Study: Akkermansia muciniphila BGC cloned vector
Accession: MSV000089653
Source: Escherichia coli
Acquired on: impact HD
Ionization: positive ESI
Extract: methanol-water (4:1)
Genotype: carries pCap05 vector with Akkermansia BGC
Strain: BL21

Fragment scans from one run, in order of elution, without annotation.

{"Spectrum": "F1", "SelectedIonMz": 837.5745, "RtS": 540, "mz": [173.078,569.878,634.754,706.443,707.442,790.553,801.050,801.303,822.570,823.063,823.309,833.824,834.070,834.322,834.445,834.576,835.575,837.573], "RelativeIntensity": [12,6,6,19,6,7,8,7,7,19,9,20,26,28,7,13,7,100]}

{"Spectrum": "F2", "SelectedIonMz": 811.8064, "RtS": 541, "mz": [99.083,157.122,409.268,435.285,438.288,496.832,525.338,554.372,583.395,613.410,641.430,808.057,808.302,808.552,808.804,809.053,809.298,811.805], "RelativeIntensity": [2,3,2,2,3,2,2,3,3,2,3,3,3,4,6,2,2,100]}

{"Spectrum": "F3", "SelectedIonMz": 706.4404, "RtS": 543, "mz": [120.966,164.009,167.980,184.073,185.988,237.223,355.280,385.179,387.189,413.202,415.217,450.198,478.231,547.472,569.455,663.397,667.428,706.440], "RelativeIntensity": [18,41,11,6,4,5,7,6,5,9,5,5,6,31,28,6,20,100]}

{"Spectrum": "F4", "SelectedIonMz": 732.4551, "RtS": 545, "mz": [157.104,167.979,185.989,233.176,299.194,409.270,413.206,415.943,454.968,478.231,487.329,496.332,505.335,512.675,525.346,554.366,554.875,732.454], "RelativeIntensity": [4,8,6,4,12,4,14,5,5,14,5,4,4,4,4,7,4,100]}

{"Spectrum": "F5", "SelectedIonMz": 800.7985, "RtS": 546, "mz": [175.135,247.833,438.292,479.213,583.394,583.892,732.452,733.460,734.462,764.533,786.281,797.047,797.296,797.350,797.546,797.791,798.050,800.798], "RelativeIntensity": [2,2,3,2,2,2,20,11,4,2,2,2,4,2,7,3,2,100]}

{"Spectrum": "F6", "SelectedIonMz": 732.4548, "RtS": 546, "mz": [167.980,175.133,185.991,299.198,389.254,409.268,413.208,415.941,435.190,435.285,467.308,473.982,474.318,478.230,496.331,532.349,689.411,732.455], "RelativeIntensity": [11,4,4,7,4,3,15,4,4,4,4,3,3,10,3,4,4,100]}

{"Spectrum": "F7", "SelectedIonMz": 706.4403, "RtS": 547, "mz": [120.967,164.009,167.981,184.073,185.990,355.285,385.171,387.190,413.209,450.199,478.228,547.471,569.456,570.457,663.393,667.431,668.445,706.439], "RelativeIntensity": [16,38,10,6,11,10,6,6,9,4,7,35,33,5,4,15,4,100]}

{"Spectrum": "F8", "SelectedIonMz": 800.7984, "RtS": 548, "mz": [117.092,409.266,438.282,670.964,732.456,733.457,734.462,764.022,764.524,764.782,786.537,797.039,797.301,797.543,797.790,798.051,798.288,800.798], "RelativeIntensity": [2,2,2,2,26,12,3,2,3,2,2,3,3,3,5,3,2,100]}

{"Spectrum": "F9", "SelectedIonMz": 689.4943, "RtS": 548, "mz": [81.071,83.086,95.087,97.100,121.102,123.117,135.117,137.132,149.131,219.211,237.222,238.224,280.265,311.257,547.473,548.476,549.479,686.439], "RelativeIntensity": [2,2,2,2,5,2,4,2,2,4,11,3,6,6,100,36,10,3]}

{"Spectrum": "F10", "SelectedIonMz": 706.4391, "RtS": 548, "mz": [120.966,164.008,167.980,184.074,185.989,273.182,355.285,385.176,413.206,478.230,547.472,548.483,565.513,569.453,570.459,663.401,667.430,706.440], "RelativeIntensity": [14,32,10,8,4,3,16,4,9,5,29,4,4,28,5,4,17,100]}

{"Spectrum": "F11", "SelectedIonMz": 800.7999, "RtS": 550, "mz": [99.080,157.123,380.248,435.281,473.993,496.334,525.348,554.879,732.453,733.457,734.458,764.269,786.540,797.296,797.542,797.796,798.044,800.799], "RelativeIntensity": [4,3,2,2,2,2,2,2,40,20,5,4,4,4,6,4,4,100]}

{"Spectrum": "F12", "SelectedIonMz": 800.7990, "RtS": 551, "mz": [157.124,226.953,377.240,413.214,479.224,518.340,732.457,733.460,734.461,735.472,764.272,764.774,786.274,797.034,797.293,797.539,797.790,800.794], "RelativeIntensity": [4,9,3,4,5,4,100,32,11,3,4,6,4,3,4,3,5,70]}

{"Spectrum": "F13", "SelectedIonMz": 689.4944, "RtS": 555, "mz": [97.102,111.118,121.101,135.116,137.133,149.133,164.009,219.211,226.953,237.222,280.265,311.260,523.459,545.442,547.472,548.476,549.478,549.519], "RelativeIntensity": [3,3,4,6,3,3,3,5,3,12,5,7,3,2,100,36,7,3]}

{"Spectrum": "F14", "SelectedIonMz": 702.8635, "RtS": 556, "mz": [86.100,90.979,125.000,158.965,167.980,184.074,185.077,226.951,227.955,294.941,353.266,355.285,356.291,362.927,430.912,478.231,565.516,663.400], "RelativeIntensity": [2,4,5,16,6,100,8,76,3,2,2,9,2,14,6,2,4,2]}

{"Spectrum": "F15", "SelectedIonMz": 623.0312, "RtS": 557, "mz": [331.953,351.963,353.956,393.970,413.976,415.972,455.989,475.992,477.988,540.007,541.008,558.016,623.033], "RelativeIntensity": [7,5,4,15,11,8,16,19,31,80,9,28,100]}

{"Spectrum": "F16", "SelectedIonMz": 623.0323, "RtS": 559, "mz": [287.950,289.945,331.956,333.949,351.963,393.973,413.975,415.972,455.989,475.993,477.991,540.006,541.009,558.017,623.032], "RelativeIntensity": [4,5,8,4,4,16,8,7,14,13,27,74,8,24,100]}

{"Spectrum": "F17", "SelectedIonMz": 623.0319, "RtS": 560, "mz": [289.943,290.929,291.939,331.953,351.960,353.954,393.971,413.976,415.971,455.987,457.979,475.992,477.989,478.989,540.006,541.009,558.018,623.031], "RelativeIntensity": [5,4,6,8,7,3,17,10,10,13,3,14,29,5,73,8,25,100]}

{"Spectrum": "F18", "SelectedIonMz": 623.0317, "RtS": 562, "mz": [289.944,331.954,333.950,349.964,351.961,373.966,393.972,413.977,415.975,455.986,457.983,475.993,477.990,540.006,541.010,558.017,559.024,623.032], "RelativeIntensity": [5,10,4,4,6,4,17,12,12,14,6,18,29,74,8,30,5,100]}

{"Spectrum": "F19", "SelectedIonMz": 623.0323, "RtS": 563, "mz": [290.931,291.939,331.954,351.959,353.955,393.970,395.969,413.978,415.972,455.988,457.984,475.993,477.988,540.007,541.008,558.016,559.019,623.032], "RelativeIntensity": [4,4,9,8,4,16,4,11,10,15,3,17,30,87,9,31,3,100]}

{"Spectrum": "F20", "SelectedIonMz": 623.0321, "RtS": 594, "mz": [287.948,289.943,331.954,351.959,353.955,393.971,413.975,415.971,455.986,457.984,475.993,477.989,540.006,541.009,558.015,623.032], "RelativeIntensity": [3,6,10,6,4,16,10,9,13,6,17,30,82,9,26,100]}

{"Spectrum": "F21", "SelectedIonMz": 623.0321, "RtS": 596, "mz": [289.944,331.954,351.962,353.956,373.965,393.970,395.967,413.978,415.973,455.987,457.982,475.994,477.990,540.006,541.009,558.016,559.021,623.033], "RelativeIntensity": [6,9,7,4,4,17,4,10,12,17,4,19,29,89,10,25,3,100]}

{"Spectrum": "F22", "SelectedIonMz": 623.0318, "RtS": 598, "mz": [269.937,289.944,291.939,331.955,351.962,373.965,393.972,413.977,415.972,455.988,457.985,475.993,477.989,478.990,540.006,541.008,558.016,623.032], "RelativeIntensity": [4,6,4,10,7,4,17,11,11,14,6,17,31,4,82,11,30,100]}

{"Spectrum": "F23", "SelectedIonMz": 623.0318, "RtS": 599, "mz": [289.944,331.954,351.961,393.971,413.976,415.972,455.988,457.981,475.993,477.989,478.984,540.006,541.008,558.016,623.031], "RelativeIntensity": [5,8,7,16,10,10,14,6,17,31,3,79,10,27,100]}

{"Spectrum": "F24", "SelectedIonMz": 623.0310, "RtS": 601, "mz": [289.942,291.938,331.953,351.958,393.971,413.975,415.973,455.986,457.983,475.992,477.989,540.005,541.008,558.015,623.031], "RelativeIntensity": [4,4,10,6,17,9,12,17,4,18,31,77,11,25,100]}
